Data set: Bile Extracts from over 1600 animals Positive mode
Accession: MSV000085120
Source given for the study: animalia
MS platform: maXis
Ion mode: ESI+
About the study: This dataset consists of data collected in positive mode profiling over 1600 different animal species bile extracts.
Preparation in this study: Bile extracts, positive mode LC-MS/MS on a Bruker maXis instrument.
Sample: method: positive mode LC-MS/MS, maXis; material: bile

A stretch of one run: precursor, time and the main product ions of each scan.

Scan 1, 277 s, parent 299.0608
BEGIN PEAKS
299.0601 / 100%
283.0309 / 58%
267.0019 / 24%
284.0309 / 15%
281.0509 / 14%
265.0226 / 8%
285.0232 / 8%
268.9826 / 4%
282.0458 / 4%
225.0420 / 4%
268.0012 / 3%
266.0201 / 2%
248.9894 / 2%
227.0279 / 1%
286.0245 / 1%
226.0436 / 1%
247.0130 / 1%
280.9939 / 1%
265.2075 / 1%
138.0659 / 1%
105.0643 / 1%
267.9322 / 1%
END PEAKS

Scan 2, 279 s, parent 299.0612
BEGIN PEAKS
299.0607 / 100%
283.0291 / 68%
225.0410 / 65%
284.0313 / 23%
266.9996 / 23%
281.0500 / 13%
285.0233 / 10%
223.0632 / 9%
267.9991 / 9%
265.0121 / 9%
268.9602 / 7%
282.0561 / 7%
226.0453 / 7%
266.9614 / 5%
245.1297 / 5%
227.0344 / 4%
105.0663 / 4%
226.0175 / 4%
247.0145 / 4%
269.0093 / 4%
248.9962 / 4%
281.0105 / 4%
END PEAKS

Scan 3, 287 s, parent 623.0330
BEGIN PEAKS
540.0042 / 100%
623.0322 / 95%
477.9886 / 39%
558.0165 / 35%
475.9946 / 25%
393.9709 / 24%
455.9873 / 19%
415.9734 / 15%
413.9744 / 14%
331.9544 / 11%
541.0070 / 11%
351.9605 / 9%
289.9429 / 8%
457.9827 / 6%
353.9552 / 5%
478.9851 / 5%
395.9654 / 5%
373.9641 / 4%
291.9395 / 4%
269.9355 / 4%
559.0209 / 4%
352.9474 / 4%
END PEAKS

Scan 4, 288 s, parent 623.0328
BEGIN PEAKS
540.0051 / 100%
623.0320 / 91%
477.9904 / 42%
558.0168 / 40%
393.9695 / 24%
475.9911 / 23%
455.9861 / 19%
413.9763 / 17%
415.9715 / 15%
331.9532 / 13%
541.0090 / 12%
457.9833 / 9%
351.9600 / 8%
289.9413 / 6%
478.9868 / 6%
353.9589 / 5%
287.9444 / 5%
373.9637 / 5%
329.9591 / 5%
125.9924 / 4%
559.0220 / 4%
204.9734 / 4%
END PEAKS

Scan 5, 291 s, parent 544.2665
BEGIN PEAKS
544.2693 / 100%
148.0031 / 4%
542.2078 / 3%
108.0910 / 3%
486.2563 / 3%
149.0289 / 3%
201.1618 / 3%
126.0252 / 3%
405.2622 / 3%
488.2563 / 3%
511.2239 / 3%
170.0972 / 2%
129.0762 / 2%
165.0715 / 2%
272.0871 / 2%
335.2593 / 2%
373.2149 / 2%
537.2405 / 2%
END PEAKS

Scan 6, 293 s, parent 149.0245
BEGIN PEAKS
149.0247 / 100%
121.0312 / 86%
111.0454 / 13%
122.0382 / 9%
123.0275 / 3%
112.0596 / 3%
122.0097 / 2%
109.0205 / 2%
108.0290 / 2%
105.0691 / 1%
END PEAKS

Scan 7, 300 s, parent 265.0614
BEGIN PEAKS
189.0313 / 100%
265.0607 / 51%
152.0608 / 24%
153.0681 / 23%
159.0177 / 17%
233.0395 / 12%
171.0192 / 10%
224.1181 / 10%
169.0650 / 10%
233.0199 / 9%
190.0340 / 9%
234.0397 / 8%
225.0495 / 8%
120.0939 / 7%
215.0335 / 7%
193.0347 / 6%
195.0150 / 5%
170.0796 / 5%
149.0242 / 5%
250.0381 / 5%
227.0154 / 4%
247.0545 / 4%
END PEAKS

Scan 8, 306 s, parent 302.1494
BEGIN PEAKS
133.0665 / 100%
105.0736 / 99%
140.0440 / 32%
260.1071 / 17%
106.0794 / 16%
245.0829 / 11%
103.0528 / 9%
107.0840 / 8%
171.0965 / 8%
134.0736 / 8%
128.0517 / 7%
136.0828 / 5%
170.0896 / 5%
131.0680 / 5%
140.0163 / 5%
230.1039 / 5%
231.0243 / 5%
284.9941 / 5%
184.0850 / 4%
189.0578 / 4%
126.0914 / 4%
END PEAKS

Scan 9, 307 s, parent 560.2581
BEGIN PEAKS
560.2636 / 100%
339.0571 / 9%
142.9392 / 7%
160.9521 / 6%
339.2258 / 6%
297.0672 / 6%
125.0234 / 5%
335.1960 / 5%
375.0270 / 5%
541.2704 / 5%
161.1347 / 5%
489.9366 / 5%
504.3204 / 5%
389.1182 / 4%
443.1302 / 4%
END PEAKS

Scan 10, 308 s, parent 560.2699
BEGIN PEAKS
560.2624 / 100%
337.1048 / 14%
335.1314 / 7%
339.0253 / 7%
439.3225 / 6%
177.1277 / 5%
430.0266 / 5%
431.2659 / 5%
177.0197 / 5%
245.0387 / 5%
434.9247 / 5%
END PEAKS

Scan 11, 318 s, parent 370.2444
BEGIN PEAKS
338.2223 / 100%
268.2600 / 55%
147.0802 / 49%
339.2277 / 25%
238.1914 / 11%
253.1216 / 9%
336.1971 / 8%
135.1177 / 7%
355.2537 / 7%
117.0733 / 7%
245.1544 / 7%
116.0530 / 6%
152.1481 / 6%
270.2644 / 6%
103.0584 / 5%
134.9892 / 5%
310.1898 / 5%
174.0577 / 5%
239.1844 / 5%
228.1751 / 5%
236.1779 / 5%
196.1746 / 5%
END PEAKS

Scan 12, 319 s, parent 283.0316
BEGIN PEAKS
268.9763 / 100%
266.9987 / 31%
269.9760 / 30%
270.9702 / 29%
268.0019 / 11%
269.9472 / 11%
278.9749 / 10%
251.9760 / 10%
147.1051 / 9%
258.9545 / 7%
250.9752 / 7%
243.1062 / 6%
170.1026 / 6%
271.9770 / 6%
225.0341 / 6%
227.0237 / 6%
173.1309 / 6%
134.0514 / 5%
271.9341 / 5%
145.1121 / 5%
195.0293 / 5%
END PEAKS
